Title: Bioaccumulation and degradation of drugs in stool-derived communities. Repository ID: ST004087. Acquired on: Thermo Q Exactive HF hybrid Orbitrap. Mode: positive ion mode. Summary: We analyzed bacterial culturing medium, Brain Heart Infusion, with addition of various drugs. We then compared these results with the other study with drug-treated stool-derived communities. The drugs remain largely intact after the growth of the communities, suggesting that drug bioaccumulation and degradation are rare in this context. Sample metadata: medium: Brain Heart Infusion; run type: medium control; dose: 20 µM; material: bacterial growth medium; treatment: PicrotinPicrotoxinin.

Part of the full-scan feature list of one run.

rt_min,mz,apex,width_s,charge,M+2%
2.17,202.1550,9.7e5,3,-,-
2.17,335.0436,9.3e5,2,-,-
2.17,117.1024,8.8e5,2,-,-
2.17,673.4037,8.5e5,2,-,-
2.17,217.1545,7.9e5,2,-,-
2.17,549.3395,7.0e5,3,-,-
2.17,529.2422,6.5e5,2,-,-
2.17,374.2760,5.2e5,3,-,-
2.17,507.2092,4.9e5,3,-,-
2.17,582.3967,3.6e5,2,-,-
2.17,546.3271,3.4e5,3,-,-
2.17,513.2687,1.1e6,2,-,-
2.17,158.0964,7.4e5,2,-,-
2.17,171.1127,7.2e5,2,-,-
2.17,253.1184,5.2e5,5,-,-
2.17,210.1236,4.4e5,4,-,-
2.18,631.3201,3.1e6,2,1,-
2.18,386.1684,2.5e6,2,-,-
2.18,581.3660,1.8e6,2,1,-
2.18,173.1284,1.6e6,3,-,-
2.18,282.1563,1.4e6,2,-,-
2.18,229.1548,1.2e6,4,-,-
2.18,657.3971,9.2e5,2,1,-
2.18,422.2398,8.5e5,2,-,-
2.18,196.1161,6.1e5,5,-,-
2.18,401.2759,5.5e5,3,-,-
2.18,224.1506,5.1e5,2,-,-
2.18,732.4649,4.4e5,2,-,-
2.18,498.3286,4.3e5,4,-,-
2.19,362.2080,4.3e6,3,1,-
2.19,393.2359,3.9e6,2,-,-
2.19,276.1708,3.2e6,2,-,-
2.19,221.1034,2.3e6,2,-,-
2.19,126.0663,9.6e5,3,-,-
2.19,225.1598,8.7e5,3,-,-
2.19,315.1917,8.5e5,2,-,-
2.19,433.2449,8.4e5,4,1,-
2.19,602.3665,8.0e5,3,-,-
2.19,413.2759,7.9e5,5,-,-
2.19,436.2191,5.1e5,2,-,-
2.19,170.0812,4.9e5,3,-,-
2.19,60.5459,4.2e5,3,-,-
2.19,339.1664,4.0e5,3,-,-
2.19,415.2187,3.9e5,3,-,-
2.19,145.0972,3.9e5,2,-,-
2.19,243.1834,3.8e5,2,-,-
2.19,60.5469,3.5e5,2,-,-
2.19,213.1234,4.1e6,3,1,-
2.19,207.0878,3.4e6,2,-,-
2.19,229.0641,2.6e6,3,-,-
2.19,360.1949,2.5e6,8,1,-
2.19,303.1063,2.3e6,2,-,-
2.19,638.3876,2.2e6,2,1,-
2.19,548.2577,1.2e6,2,-,-
2.19,210.1601,1.0e6,3,-,-
2.19,305.1498,1.0e6,3,-,-
2.19,259.1654,9.3e5,2,-,-
2.19,399.2598,9.0e5,6,-,-
2.19,399.2731,8.2e5,2,-,-
2.19,321.1448,7.6e5,2,-,-
2.19,618.3613,6.8e5,2,-,-
2.19,414.2349,6.5e5,2,-,-
2.19,519.2928,6.2e5,2,-,-
2.19,181.0720,6.2e5,2,-,-
2.19,240.1229,6.0e5,2,-,-
2.19,289.2238,5.6e5,2,-,-
2.19,349.1760,5.5e5,2,-,-
2.19,228.0690,5.2e5,2,-,-
2.19,419.1903,5.1e5,2,-,-
2.19,724.4015,5.0e5,2,-,-
2.19,253.1008,4.3e5,2,-,-
2.19,219.1241,3.8e5,2,-,-
2.19,616.3811,3.8e5,2,-,-
2.19,317.1710,3.6e5,3,-,-
2.19,314.1494,3.2e5,3,-,-
2.20,455.2616,3.3e6,2,1,-
2.20,115.0868,3.1e6,2,-,-
2.20,153.0540,2.5e6,2,-,-
2.20,185.1285,2.2e6,3,1,-
2.20,258.1086,1.8e6,2,-,-
2.20,376.1605,1.7e6,2,-,-
2.20,271.1652,1.5e6,2,-,-
2.20,461.3337,1.4e6,2,-,-
2.20,88.0761,1.3e6,3,-,-
2.20,225.0870,1.1e6,2,-,-
2.20,355.1615,1.1e6,2,-,-
2.20,428.2507,1.1e6,2,-,-
2.20,378.1660,1.1e6,2,-,-
2.20,268.1040,1.1e6,2,-,-
2.20,358.2086,9.6e5,2,-,-
2.20,547.2979,7.7e5,3,1,-
2.20,182.0812,7.3e5,6,-,-
2.20,441.2227,7.3e5,5,-,-
2.20,302.1710,7.3e5,3,-,-
2.20,258.1338,6.4e5,4,-,-
2.20,210.1353,6.4e5,2,-,-
2.20,99.3006,6.2e5,2,-,-
2.20,351.2025,5.9e5,3,-,-
2.20,379.1975,5.9e5,2,-,-
2.20,135.0303,5.8e5,2,-,-
2.20,170.0925,5.5e5,2,-,-
2.20,720.3810,5.2e5,2,-,-
2.20,210.1111,5.2e5,4,-,-
2.20,477.2706,4.9e5,3,-,-
2.20,99.3027,4.8e5,2,-,-
2.20,172.9564,4.5e5,5,-,-
2.20,62.0357,4.0e5,3,-,-
2.20,70.0658,4.0e5,4,-,-
2.20,392.2181,3.9e5,3,-,-
2.20,394.1764,3.9e5,2,-,-
2.20,228.1346,3.7e5,5,-,-
2.21,251.1140,3.1e6,2,-,-
2.21,404.1330,2.4e6,2,1,-
2.21,689.4347,2.3e6,3,1,10
2.21,358.1428,2.2e6,4,1,-
2.21,604.3455,1.9e6,2,1,-
2.21,239.1390,1.9e6,3,-,-
2.21,240.1707,1.5e6,2,-,-
2.21,209.1285,1.5e6,3,-,-
2.21,236.1758,1.2e6,2,-,-
2.21,140.0819,1.1e6,2,-,-
2.21,181.0972,1.0e6,3,-,-
2.21,335.1459,9.4e5,2,-,-
2.21,346.2338,9.3e5,4,-,-
2.21,185.0922,6.6e5,3,-,-
2.21,232.1290,5.5e5,3,-,-
2.21,250.1187,5.1e5,3,-,-
2.21,190.1075,4.4e5,2,-,-
2.21,145.1336,4.4e5,2,-,-
2.21,350.2075,4.3e5,3,-,-
2.21,215.1391,3.4e5,3,-,-
2.21,274.1397,3.3e5,3,-,-
2.21,275.1240,3.2e5,2,-,-
2.22,235.0748,2.2e6,3,-,-
2.22,225.1235,1.2e6,5,-,-
2.22,429.2347,7.6e5,3,-,-
2.22,232.1676,7.0e5,4,-,-
2.22,484.3128,6.4e5,4,-,-
2.22,199.1079,4.8e5,5,-,-
2.22,279.6680,4.5e5,2,-,-
2.22,123.0555,4.5e5,7,-,-
2.22,189.1233,3.9e5,4,-,-
2.22,219.0975,3.6e5,4,-,-
2.22,132.5722,3.6e5,3,-,-
2.22,171.0766,3.2e5,2,-,-
2.22,344.1817,2.5e6,2,1,-
2.22,345.2213,1.4e6,3,2,-
2.22,317.1819,1.0e6,3,-,-
2.22,203.1293,9.6e5,2,-,-
2.22,193.0971,5.9e5,3,-,-
2.22,183.0765,4.0e5,3,-,-
2.23,233.1034,1.8e6,2,-,-
2.23,162.0762,6.0e5,3,-,-
2.23,228.1231,5.5e5,2,-,-
2.23,291.1340,4.2e5,2,-,-
2.24,338.1822,2.1e6,3,1,-
2.24,419.2321,1.7e6,2,1,-
2.24,226.1184,5.1e5,3,-,-
2.24,303.2108,4.5e5,4,-,-
2.24,531.7953,4.4e5,2,-,-
2.24,150.1125,3.2e5,2,-,-
2.24,343.1878,3.1e6,2,-,-
2.24,713.0672,3.0e6,2,1,78
2.24,711.0702,2.6e6,2,1,-
2.24,132.0657,2.4e6,2,-,-
2.24,146.0812,1.6e6,2,-,-
2.24,717.0615,1.4e6,2,-,-
2.24,709.0729,1.4e6,2,-,-
2.24,329.1499,1.1e6,2,-,-
2.24,474.2351,8.8e5,2,1,-
2.24,338.0502,5.6e5,2,-,-
2.24,719.0584,5.3e5,2,-,-
2.24,444.0570,4.9e5,2,-,-
2.24,334.1397,4.8e5,2,-,-
2.24,499.0575,4.1e5,2,-,-
2.24,446.0539,4.0e5,2,-,-
2.24,707.0753,3.9e5,2,-,-
2.24,272.1241,3.6e5,2,-,-
2.24,497.0602,3.4e5,2,-,-
2.25,202.0823,2.7e6,2,-,-
2.25,160.1081,2.4e6,3,-,-
2.25,247.1079,2.3e6,2,-,-
2.25,185.0556,1.3e6,2,-,-
2.25,229.0833,9.2e5,1,-,-
2.25,169.0607,3.9e5,2,-,-
2.25,187.0714,3.3e5,4,-,-
2.25,288.1347,3.2e5,2,-,-
2.25,136.0758,3.2e5,7,-,-
2.26,375.1913,1.5e6,2,-,-
2.26,84.9117,1.2e6,3,-,-
2.26,490.2763,1.2e6,3,-,-
2.26,336.1918,1.2e6,3,-,-
2.26,213.0868,7.8e5,2,-,-
2.26,371.1928,7.6e5,2,-,-
2.26,130.0500,7.6e5,4,-,-
2.26,332.1275,7.1e5,3,-,-
2.26,213.1597,6.8e5,2,-,-
2.26,259.1288,5.7e5,6,-,-
2.26,427.2070,5.6e5,2,-,-
2.26,273.1918,2.0e6,2,-,-
2.26,159.1241,1.2e6,2,-,-
2.26,157.1085,1.2e6,3,-,-
2.26,199.0715,1.0e6,3,-,-
2.26,417.2166,6.3e5,4,-,-
2.26,223.1075,6.1e5,2,-,-
2.26,110.0716,6.0e5,2,-,-
2.26,496.2767,5.5e5,2,-,-
2.26,256.1294,5.3e5,2,-,-
2.26,237.1346,5.2e5,2,-,-
2.26,288.1557,5.2e5,5,-,-
2.26,257.1498,4.9e5,4,-,-
2.26,210.0585,3.9e5,2,-,-
2.26,180.1018,3.8e5,3,-,-
2.27,242.1863,4.5e6,2,-,-
2.27,141.1023,4.1e6,2,-,-
2.27,227.1391,3.6e6,2,1,-
2.27,216.0979,3.0e6,4,-,-
2.27,196.0967,2.2e6,3,-,-
2.27,408.2242,2.0e6,2,-,-
2.27,210.1007,1.5e6,1,-,-
2.27,63.7904,1.5e6,2,-,-
2.27,287.1715,1.5e6,2,-,-
2.27,235.1438,9.6e5,2,-,-
2.27,253.0305,7.5e5,2,-,-
2.27,86.9090,7.4e5,2,-,-
2.27,201.1236,5.1e5,2,-,-
2.27,712.4138,5.0e5,2,-,-
2.27,321.1558,4.1e5,2,-,-
2.28,260.1429,3.1e6,2,1,-
2.28,84.0812,2.4e6,2,-,-
2.28,477.2377,1.8e6,3,-,-
2.28,269.1260,1.5e6,2,-,-
2.28,114.8930,1.3e6,3,-,-
2.28,182.9851,1.2e6,4,-,-
2.28,189.1134,7.0e5,2,-,-
2.28,499.1989,2.4e6,3,1,-
2.28,553.3345,1.9e6,6,-,-
2.28,215.1392,1.5e6,2,-,-
2.28,409.1872,1.4e6,2,-,-
2.28,96.3098,1.1e6,2,-,-
2.28,601.3341,9.4e5,2,-,-
2.28,354.9412,6.7e5,2,-,-
2.29,210.1285,3.4e6,2,-,-
2.29,144.0809,2.8e6,2,-,-
2.29,146.0601,2.8e6,2,-,-
2.29,159.0918,2.2e6,2,-,-
2.29,145.1083,1.7e6,3,-,-
2.29,132.0809,1.6e6,2,-,-
2.29,206.0946,1.5e6,2,-,-
2.29,121.0779,1.2e6,2,-,-
2.29,77.0393,1.1e6,1,-,-
2.29,112.8959,3.9e6,4,-,-
2.29,91.0546,2.6e6,2,-,-
2.29,484.0439,2.3e6,2,-,-
2.29,664.1911,2.2e6,2,-,-
2.29,130.0651,2.0e6,3,-,-
2.29,190.0862,1.7e6,2,-,-
2.29,166.6872,1.6e6,2,-,-
2.29,165.4885,1.5e6,2,-,-
2.29,315.1815,1.4e6,2,-,-
2.29,315.9306,1.3e6,2,-,-
2.29,353.1375,1.1e6,2,-,-
2.29,240.1453,1.0e6,2,-,-
2.29,121.0649,7.7e5,2,-,-
2.29,93.0702,7.5e5,2,-,-
2.29,607.1691,5.4e5,2,-,-
2.29,102.0466,5.4e5,2,-,-
2.29,629.2458,5.2e5,3,-,-
2.30,457.1963,3.6e6,2,-,-
2.30,252.0456,2.1e6,3,-,-
2.30,207.1128,1.3e6,2,-,-
2.30,327.9571,1.2e6,2,-,-
2.30,545.1176,9.9e5,2,-,-
2.30,60.4990,9.0e5,2,-,-
2.30,537.1548,8.0e5,2,-,-
2.30,119.0730,7.3e5,2,-,-
2.30,104.0627,6.3e5,2,-,-
2.30,60.4998,5.8e5,2,-,-
2.31,409.9208,3.8e6,2,-,-
2.31,206.8859,3.4e6,2,-,-
2.31,282.0486,3.2e6,3,-,-
2.31,528.9941,3.0e6,2,-,-
2.31,124.9227,2.1e6,2,-,-
2.31,471.2007,1.7e6,2,-,-
2.31,591.2904,1.7e6,5,-,-
2.31,114.0915,1.5e6,3,-,-
2.31,244.0929,1.5e6,2,-,-
2.31,112.0508,1.2e6,2,-,-
2.31,117.1024,1.2e6,2,-,-
2.31,201.0888,1.1e6,3,-,-
2.31,411.9188,9.9e5,2,-,-
2.31,208.8841,8.1e5,2,-,-
2.31,394.2087,7.7e5,2,-,-
2.31,79.9902,7.7e5,4,-,-
2.31,411.0485,2.8e6,2,-,-
2.31,399.2603,2.3e6,4,-,-
2.31,404.1347,1.8e6,3,-,-
2.31,331.1165,1.4e6,2,-,-
2.31,437.2161,1.2e6,4,-,-
2.31,602.3658,7.8e5,3,-,-
2.32,375.9363,4.4e6,2,-,-
2.32,377.0643,4.3e6,2,-,-
2.32,132.5282,2.6e6,2,-,-
2.32,433.2446,2.2e6,4,1,-
2.32,131.6775,2.0e6,2,-,-
2.32,427.2190,2.0e6,3,-,-
2.32,465.1748,1.6e6,2,-,-
2.32,293.9731,1.6e6,2,-,-
2.32,459.8976,1.5e6,2,-,-
2.32,301.0950,1.4e6,5,-,-
2.32,87.0939,1.3e6,3,-,-
2.32,302.1501,1.3e6,3,-,-
2.32,292.8455,1.2e6,2,-,-
2.32,377.9346,1.2e6,2,-,-
2.32,544.9870,1.2e6,2,-,-
2.33,265.1118,3.8e6,3,-,-
2.33,345.1843,1.8e6,2,-,-
2.33,403.1492,1.0e6,2,-,-
2.33,554.3379,6.9e5,6,-,-
2.33,442.2658,6.0e5,4,-,-
2.33,441.2344,5.2e5,3,-,-
2.33,173.1285,2.7e6,3,-,-
2.33,524.3081,2.1e6,3,1,-
2.33,195.1605,1.6e6,2,-,-
2.33,302.5210,9.6e5,5,-,-
2.33,469.1880,8.8e5,3,-,-
2.33,558.3127,8.4e5,2,-,-
2.33,562.2652,4.5e5,3,-,-
2.34,209.1285,2.9e6,2,-,-
2.34,242.1613,2.0e6,2,-,-
2.34,431.2326,1.6e6,3,-,-
2.34,305.0665,1.4e6,3,-,-
2.34,334.1795,1.0e6,2,-,-
2.34,548.3071,9.8e5,3,-,-
2.34,586.2628,6.3e5,2,-,-
2.35,295.1654,2.7e6,3,1,-
2.35,146.1652,1.4e6,6,-,-
2.35,332.2181,1.4e6,8,-,-
2.35,227.1523,1.4e6,3,-,-
2.35,150.0583,7.8e5,6,-,-
2.35,196.0969,2.3e6,2,-,-
2.35,227.1390,1.6e6,1,-,-
2.35,300.0416,1.6e6,2,-,-
2.35,360.1918,1.5e6,2,-,-
2.35,230.1519,1.5e6,3,-,-
2.35,618.2593,1.2e6,2,-,-
2.35,359.2290,8.9e5,2,-,-
2.35,171.1129,7.3e5,2,-,-
2.35,669.3945,7.2e5,2,-,-
2.35,569.7703,6.4e5,2,-,-
2.35,391.2074,6.2e5,2,-,-
2.36,203.2232,3.8e6,2,-,-
2.36,330.1661,3.5e6,5,-,-
2.36,326.1478,3.1e6,3,-,-
2.36,550.7926,1.3e6,3,2,-
2.36,370.1741,9.7e5,2,-,-
2.36,600.2467,9.0e5,2,-,-
2.36,384.1896,7.9e5,2,-,-
2.36,397.1848,7.5e5,2,-,-
2.36,562.2904,7.4e5,2,-,-
2.36,286.1399,6.8e5,2,-,-
2.36,327.1425,6.7e5,2,-,-
2.36,213.1236,6.4e5,3,-,-
2.37,182.0812,3.2e6,2,-,-
2.37,144.1019,3.1e6,2,-,-
2.37,368.1220,1.7e6,3,-,-
2.37,631.3455,1.6e6,2,-,-
2.37,160.0969,1.5e6,2,-,-
2.37,270.1561,1.4e6,2,-,-
2.37,711.3605,1.4e6,2,2,-
2.37,588.3505,1.4e6,2,-,-
2.37,239.1139,1.3e6,2,-,-
2.37,479.2982,9.9e5,2,-,-
2.37,765.4870,9.3e5,2,-,-
2.37,196.1807,6.1e5,2,-,-
2.37,626.3068,4.9e5,2,-,-
2.37,322.1762,4.5e6,2,-,-
2.37,132.0925,3.2e6,2,-,-
2.37,360.1321,2.9e6,2,-,-
2.37,212.1395,2.6e6,2,-,-
2.37,461.2608,1.7e6,4,-,-
2.37,356.1586,1.5e6,2,-,-
2.37,260.0532,8.5e5,2,-,-
2.37,80.0499,7.6e5,1,-,-
2.38,313.1276,3.2e6,2,-,-
2.38,617.3291,2.2e6,2,-,-
2.38,614.3059,1.5e6,4,-,-
2.38,539.3190,1.4e6,1,-,-
2.38,318.2023,1.3e6,3,-,-
2.38,839.4471,1.3e6,2,-,-
2.38,258.1238,7.6e5,2,-,-
2.39,329.1821,4.0e6,1,-,-
2.39,320.1636,3.3e6,2,-,-
2.39,553.2981,2.8e6,3,-,-
2.39,275.1714,2.7e6,1,-,-
2.39,346.2334,2.3e6,5,-,-
2.39,591.2540,1.2e6,2,-,-
2.39,249.1270,4.0e6,3,-,-
2.39,326.2075,3.1e6,4,-,-
2.39,821.4390,2.3e6,2,-,-
